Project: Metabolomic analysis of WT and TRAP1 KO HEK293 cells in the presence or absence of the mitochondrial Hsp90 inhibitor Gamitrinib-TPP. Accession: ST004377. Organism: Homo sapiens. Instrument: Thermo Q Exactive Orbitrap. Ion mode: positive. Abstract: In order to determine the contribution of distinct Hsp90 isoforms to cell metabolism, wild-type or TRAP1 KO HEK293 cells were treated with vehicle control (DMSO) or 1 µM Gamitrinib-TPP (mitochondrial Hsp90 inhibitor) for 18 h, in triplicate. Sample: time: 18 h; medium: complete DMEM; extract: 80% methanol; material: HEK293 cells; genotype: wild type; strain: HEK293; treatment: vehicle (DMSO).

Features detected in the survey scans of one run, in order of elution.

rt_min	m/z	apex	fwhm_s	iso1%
5.60	232.164	6.7e4	17	-
5.62	270.110	2.4e4	19	-
5.67	198.209	5.9e4	5	-
5.67	137.059	2.0e4	16	-
5.67	155.154	2.0e4	23	-
5.67	134.118	1.7e4	21	-
5.74	229.155	1.8e4	23	-
5.78	123.092	1.1e5	20	9
5.85	148.043	5.7e4	13	-
5.85	114.061	1.8e4	20	-
5.91	114.062	4.0e4	15	-
5.91	114.070	4.0e4	16	-
5.94	115.063	7.3e4	16	-
5.94	162.058	2.0e4	15	-
5.96	152.022	9.5e4	17	-
5.96	166.072	7.1e4	25	-
5.98	173.115	3.5e4	16	-
5.98	172.119	2.7e4	16	-
5.98	271.092	2.1e4	15	-
6.00	177.075	5.4e4	17	-
6.00	152.071	4.4e4	26	-
6.00	147.959	2.3e4	111	-
6.03	87.055	2.0e4	297	-
6.09	152.071	4.1e4	9	-
6.12	267.109	5.0e4	19	-
6.12	115.087	5.0e4	21	-
6.12	197.129	3.6e4	17	-
6.14	162.112	1.8e4	20	-
6.16	139.050	1.9e5	9	8
6.20	192.102	2.2e4	34	-
6.20	537.166	1.8e4	25	-
6.23	139.050	1.9e5	10	7
6.23	225.029	1.9e4	95	-
6.25	85.028	9.7e4	6	-
6.25	160.901	2.8e4	138	-
6.25	218.112	2.0e4	15	-
6.27	175.045	3.2e4	19	-
6.27	226.988	2.7e4	73	-
6.27	219.152	2.5e4	12	-
6.27	247.054	1.8e4	17	-
6.29	189.074	5.1e4	18	-
6.29	152.071	4.5e4	27	-
6.29	231.084	2.4e4	52	-
6.29	122.072	1.7e4	13	-
6.31	159.065	1.3e5	17	-
6.31	219.131	3.3e4	14	-
6.31	216.072	2.9e4	15	-
6.31	232.049	2.7e4	14	-
6.31	263.031	2.1e4	21	-
6.31	404.913	2.0e4	17	-
6.31	345.926	1.8e4	18	-
6.33	219.137	2.4e5	14	-
6.33	180.099	5.0e4	12	-
6.33	234.918	3.6e4	51	-
6.33	208.025	2.6e4	44	-
6.33	373.322	2.4e4	36	-
6.33	197.027	2.4e4	13	-
6.33	322.124	1.9e4	15	-
6.35	85.028	1.1e5	12	-
6.35	242.284	4.8e4	23	-
6.35	288.030	4.1e4	22	-
6.35	278.903	2.2e4	73	-
6.35	222.074	2.1e4	13	-
6.38	218.124	1.4e5	15	-
6.38	256.095	7.0e4	14	-
6.38	218.156	6.9e4	12	-
6.38	199.181	6.2e4	22	-
6.38	181.047	5.1e4	14	-
6.38	207.081	4.9e4	32	-
6.38	189.123	3.9e4	15	-
6.38	304.008	3.7e4	50	-
6.40	322.910	1.1e5	102	22
6.40	444.894	3.2e4	68	-
6.40	321.914	3.1e4	106	-
6.40	204.994	2.9e4	90	-
6.40	304.899	2.7e4	90	-
6.40	344.892	2.4e4	37	-
6.40	218.105	2.3e4	10	-
6.40	270.965	2.2e4	51	-
6.40	83.063	2.0e4	10	-
6.40	365.921	2.0e4	147	-
6.42	218.159	4.0e4	17	-
6.44	155.118	7.3e4	23	-
6.44	146.118	6.9e4	20	-
6.44	220.971	3.0e4	82	-
6.44	226.085	2.0e4	23	-
6.46	241.155	4.9e4	18	-
6.46	215.139	3.3e4	16	-
6.46	250.949	2.1e4	28	-
6.48	225.033	6.4e4	20	-
6.48	225.083	5.7e4	21	-
6.48	366.917	3.6e4	294	-
6.48	78.956	3.0e4	159	-
6.48	248.005	2.5e4	33	-
6.48	102.066	1.8e4	66	-
6.51	146.019	1.9e5	270	-
6.51	229.155	9.3e4	16	13
6.51	241.060	3.6e4	20	-
6.51	150.128	1.8e4	20	-
6.55	184.057	8.9e4	20	-
6.55	200.034	5.2e4	20	-
6.55	203.062	2.6e4	13	-
6.55	316.080	1.8e4	37	-
6.59	338.884	2.8e4	84	-
6.62	241.011	1.7e4	15	-
6.66	262.982	9.4e4	67	-
6.66	184.920	3.6e4	95	-
6.66	210.957	2.7e4	57	-
6.66	223.009	2.0e4	85	-
6.68	144.928	2.0e5	135	-
6.68	249.002	3.0e4	50	-
6.71	126.066	4.9e4	55	-
6.73	247.004	2.1e5	67	-
6.73	112.051	1.0e5	20	-
6.73	168.946	1.0e5	89	-
6.73	228.098	7.6e4	17	-
6.73	329.007	7.4e4	55	-
6.73	286.996	2.8e4	68	-
6.73	189.970	2.7e4	137	-
6.73	250.080	2.6e4	21	-
6.73	470.213	2.0e4	15	-
6.73	278.955	1.8e4	54	-
6.73	296.918	1.8e4	54	-
6.75	238.012	5.3e4	15	-
6.75	344.983	2.5e4	45	-
6.75	207.028	2.1e4	33	-
6.75	146.926	1.8e4	31	-
6.77	180.102	1.1e5	15	12
6.77	302.974	2.0e4	33	-
6.77	286.090	1.8e4	13	-
6.82	179.994	3.0e4	71	-
6.86	180.978	2.1e4	58	-
6.93	123.055	2.5e5	42	-
6.93	200.128	3.8e4	38	-
6.93	158.081	3.3e4	32	-
6.93	132.987	2.0e4	13	-
6.95	88.076	2.6e5	29	-
6.95	352.062	9.2e4	16	19
6.95	250.043	9.2e4	18	-
6.95	368.039	5.3e4	16	-
6.95	332.045	2.7e4	19	-
6.95	202.123	2.7e4	48	-
6.95	434.065	2.6e4	9	-
6.95	256.097	2.4e4	9	-
6.95	326.028	2.3e4	9	-
6.95	270.005	1.9e4	16	-
6.95	330.037	1.7e4	13	-
6.97	292.053	1.4e5	19	14
6.97	286.036	7.0e4	18	-
6.97	189.123	6.1e4	13	-
6.97	392.097	2.2e4	11	-
6.97	644.180	1.9e4	9	-
6.97	153.102	1.8e4	43	-
6.99	311.085	1.5e5	18	23
6.99	166.076	1.2e5	8	-
6.99	103.054	7.7e4	8	-
6.99	270.059	7.5e4	18	17
6.99	268.009	6.4e4	18	-
6.99	166.072	5.8e4	13	-
6.99	473.097	4.0e4	13	-
6.99	172.075	3.9e4	14	-
6.99	164.092	3.0e4	13	-
6.99	479.114	2.6e4	10	-
6.99	160.108	2.1e4	13	-
6.99	285.052	1.8e4	9	-
6.99	421.138	1.7e4	9	-
7.01	264.054	9.6e4	15	-
7.01	562.176	6.8e4	10	45
7.01	369.112	6.7e4	11	-
7.01	457.120	6.4e4	13	-
7.01	578.155	6.3e4	11	37
7.01	394.161	6.0e4	10	34
7.01	413.085	5.5e4	11	-
7.01	482.088	4.2e4	13	-
7.01	534.191	3.9e4	10	-
7.01	556.173	3.2e4	10	-
7.01	260.160	2.8e4	17	-
7.01	308.027	2.8e4	18	-
7.01	432.120	2.7e4	10	-
7.01	140.082	2.3e4	29	-
7.01	266.172	1.8e4	15	-
7.01	261.121	1.8e4	9	-
7.01	187.144	1.7e4	21	-
7.03	131.049	2.2e5	13	9
7.03	226.024	2.1e5	15	-
7.03	149.060	2.0e5	13	-
7.03	150.077	1.3e5	18	-
7.03	144.081	1.3e5	13	15
7.03	118.065	1.2e5	14	-
7.03	391.094	1.1e5	11	-
7.03	251.077	9.4e4	11	-
7.03	518.214	7.8e4	10	42
7.03	540.196	7.2e4	11	41
7.03	410.138	6.9e4	10	-
7.03	584.172	6.8e4	13	33
7.03	413.155	5.9e4	13	31
7.03	416.143	5.6e4	14	45
7.03	286.086	5.1e4	16	-
7.03	248.077	4.4e4	18	-
7.03	107.049	4.3e4	13	-
